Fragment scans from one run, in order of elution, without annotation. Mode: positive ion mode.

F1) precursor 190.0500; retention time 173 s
strong (>30%): 190.050
medium (5-30%): 155.041 164.047 167.055
weak (<5%): 89.986 130.065 146.036 172.039

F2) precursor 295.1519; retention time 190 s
strong (>30%): 295.152
medium (5-30%): 81.070 84.081 102.091 123.117 202.109 204.261 216.124 243.163 253.834

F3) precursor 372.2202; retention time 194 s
strong (>30%): 372.220
medium (5-30%): 72.081 86.097 89.060 133.086 163.039 219.064 248.150 354.210 355.117

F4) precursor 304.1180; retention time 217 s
strong (>30%): 258.133 286.127
medium (5-30%): 213.110 230.137 244.116 257.128

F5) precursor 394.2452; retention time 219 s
strong (>30%): 136.062 394.246
medium (5-30%): 134.027
weak (<5%): 348.204

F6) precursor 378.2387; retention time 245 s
strong (>30%): 110.071 332.233 378.236
medium (5-30%): 81.070 84.081 93.070 95.060 95.086 156.076 360.277

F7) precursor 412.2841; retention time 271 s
strong (>30%): 76.040 209.133 213.164 319.242 337.252 412.287
medium (5-30%): 158.081 159.117 199.148 227.144

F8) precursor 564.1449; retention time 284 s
strong (>30%): 505.132 564.145
medium (5-30%): 446.118
weak (<5%): 115.985 135.075 279.268 505.059 531.189

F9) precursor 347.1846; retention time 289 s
strong (>30%): 199.148 255.174 273.185 347.182
medium (5-30%): 81.070 143.085 197.132 227.180 245.154 301.181

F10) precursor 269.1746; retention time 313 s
strong (>30%): 67.055 79.054 81.070 83.086 93.070 107.086 149.132 159.117 269.173
medium (5-30%): 95.086

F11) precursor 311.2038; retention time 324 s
strong (>30%): 311.207
medium (5-30%): 67.055 81.070 87.026 95.086 127.021 141.037 157.104 171.120 251.183

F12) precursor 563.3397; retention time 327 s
strong (>30%): 277.089 563.340
medium (5-30%): 471.293

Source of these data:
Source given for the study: environmental samples
Mass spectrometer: Q Exactive
Method: C18 reversed-phase, positive mode, Q Exactive DDA
Dataset: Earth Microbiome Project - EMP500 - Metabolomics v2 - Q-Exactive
